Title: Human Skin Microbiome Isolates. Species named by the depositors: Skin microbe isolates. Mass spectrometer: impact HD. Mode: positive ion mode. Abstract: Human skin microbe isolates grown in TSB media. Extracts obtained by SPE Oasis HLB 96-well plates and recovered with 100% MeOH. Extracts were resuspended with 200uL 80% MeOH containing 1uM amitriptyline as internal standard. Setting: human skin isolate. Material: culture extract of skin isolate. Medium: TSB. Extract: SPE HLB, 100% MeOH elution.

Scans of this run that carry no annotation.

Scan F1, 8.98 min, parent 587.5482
{"mass": [587.5485, 519.2587, 520.2615, 585.5311, 172.9588, 521.2753, 104.9637, 584.5233, 186.9762, 90.9460], "RelativeIntensity": [100.0, 68.8, 18.4, 10.9, 4.3, 3.8, 3.6, 2.9, 2.4, 2.2]}

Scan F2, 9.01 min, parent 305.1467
{"mass": [305.1459, 104.9639, 90.9470], "RelativeIntensity": [100.0, 19.3, 16.6]}

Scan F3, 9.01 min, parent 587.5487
{"mass": [587.5477, 519.2585, 520.2642, 585.5289, 172.9583, 521.2621, 104.9653, 584.5226, 217.0679, 315.1810], "RelativeIntensity": [100.0, 59.4, 20.5, 12.6, 4.5, 4.0, 3.9, 2.8, 1.9, 1.9]}

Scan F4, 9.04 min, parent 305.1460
{"mass": [305.1461, 90.9460, 104.9643, 172.9591, 156.9652], "RelativeIntensity": [100.0, 16.2, 11.5, 7.3, 5.3]}

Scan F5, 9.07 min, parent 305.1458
{"mass": [305.1465, 104.9638, 90.9458, 303.1354, 172.9563, 158.9431], "RelativeIntensity": [100.0, 13.6, 8.2, 5.1, 3.7, 3.2]}

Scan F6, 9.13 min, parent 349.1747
{"mass": [349.1747, 104.9632, 347.1590, 132.9611, 268.0507, 291.1476, 235.0776, 293.1216], "RelativeIntensity": [100.0, 16.3, 8.1, 5.8, 4.8, 4.4, 4.2, 4.2]}

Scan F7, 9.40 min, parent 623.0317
{"mass": [623.0323, 540.0046, 477.9857, 558.0153, 393.9642, 475.9886, 455.9840, 413.9683, 415.9666, 331.9450, 541.0057, 351.9492, 289.9315, 457.9812, 287.9359, 291.9265, 290.9172, 214.9495, 373.9552, 200.9337, 269.9234, 125.9658, 478.9859, 395.9614, 329.9507], "RelativeIntensity": [100.0, 96.5, 37.1, 32.6, 23.3, 21.7, 19.6, 15.0, 14.7, 12.9, 10.9, 9.8, 7.3, 6.1, 5.7, 5.5, 5.4, 5.3, 5.1, 4.8, 4.5, 4.4, 4.3, 4.2, 4.0]}

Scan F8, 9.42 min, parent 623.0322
{"mass": [623.0317, 540.0038, 477.9858, 558.0141, 393.9627, 475.9900, 455.9804, 413.9706, 415.9670, 331.9441, 351.9520, 541.0078, 289.9315, 457.9792, 353.9470, 478.9821, 290.9159, 291.9257, 287.9366, 269.9233, 333.9407, 125.9667, 349.9547, 395.9583, 267.9306, 329.9476, 274.9193, 311.9364, 373.9584, 309.9416, 411.9751, 391.9696, 214.9513, 245.9211], "RelativeIntensity": [100.0, 99.0, 41.3, 32.8, 27.0, 25.9, 23.6, 18.0, 15.0, 13.2, 11.3, 10.5, 9.8, 6.7, 5.9, 5.5, 5.5, 5.4, 5.1, 5.1, 4.9, 4.4, 4.3, 4.3, 4.1, 4.1, 4.1, 4.1, 4.0, 4.0, 3.9, 3.8, 3.8, 3.7]}

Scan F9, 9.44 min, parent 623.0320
{"mass": [540.0046, 623.0314, 477.9857, 558.0139, 475.9903, 393.9648, 455.9829, 413.9694, 331.9447, 415.9655, 351.9516, 541.0075, 269.9231, 457.9788, 289.9314, 287.9337, 290.9156, 373.9558, 329.9476, 125.9655, 395.9592, 353.9460, 311.9351, 333.9395, 478.9823, 391.9681, 291.9272, 245.9243, 349.9565, 309.9412, 352.9356], "RelativeIntensity": [100.0, 96.6, 41.4, 38.9, 28.1, 25.5, 24.3, 18.7, 16.1, 15.5, 12.7, 12.7, 7.8, 7.8, 7.3, 7.1, 6.3, 6.0, 6.0, 5.7, 5.6, 5.4, 5.4, 4.9, 4.5, 4.4, 4.3, 4.2, 4.1, 3.7, 3.6]}

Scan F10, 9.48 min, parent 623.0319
{"mass": [540.0040, 623.0318, 477.9848, 558.0147, 393.9635, 475.9889, 455.9825, 413.9711, 415.9655, 331.9441, 541.0073, 351.9506, 289.9311, 457.9767, 269.9234, 373.9568, 290.9161, 395.9588, 329.9474, 559.0181, 478.9824, 245.9221, 352.9356, 274.9179, 333.9406, 291.9275], "RelativeIntensity": [100.0, 97.9, 37.8, 33.5, 23.4, 22.0, 19.4, 12.7, 12.6, 12.2, 9.3, 9.1, 8.5, 6.7, 5.2, 5.1, 4.9, 4.6, 4.5, 4.2, 4.2, 4.1, 3.9, 3.9, 3.9, 3.8]}

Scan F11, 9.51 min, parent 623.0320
{"mass": [623.0315, 540.0042, 477.9850, 558.0157, 393.9632, 475.9889, 455.9834, 415.9656, 413.9711, 331.9439, 541.0073, 351.9511, 289.9311, 457.9799, 290.9136, 291.9278, 478.9832, 329.9480, 269.9241, 287.9343, 559.0175, 373.9571, 353.9464, 125.9657, 395.9584, 274.9201, 391.9681, 311.9368, 352.9356, 411.9755, 309.9393, 333.9413], "RelativeIntensity": [100.0, 97.2, 39.4, 35.2, 26.0, 23.5, 19.3, 15.5, 14.6, 12.2, 10.2, 9.1, 7.2, 6.2, 5.2, 5.1, 5.1, 5.1, 4.9, 4.8, 4.7, 4.4, 4.2, 4.0, 3.8, 3.8, 3.6, 3.5, 3.5, 3.5, 3.5, 3.5]}

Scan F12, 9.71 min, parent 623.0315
{"mass": [540.0035, 623.0316, 477.9856, 558.0145, 393.9630, 475.9894, 455.9827, 415.9664, 413.9710, 331.9444, 541.0070, 351.9512, 289.9306, 457.9776, 269.9243, 329.9472, 287.9346, 353.9463, 373.9569, 290.9145, 125.9659, 333.9392, 395.9607, 291.9269, 352.9365, 478.9830, 311.9375, 274.9195, 309.9410, 559.0166], "RelativeIntensity": [100.0, 95.5, 41.3, 33.0, 24.9, 24.5, 22.7, 16.0, 15.9, 14.8, 11.5, 10.1, 8.9, 7.2, 5.5, 5.4, 5.4, 5.0, 4.9, 4.9, 4.8, 4.6, 4.3, 4.2, 4.2, 3.7, 3.6, 3.6, 3.4, 3.3]}
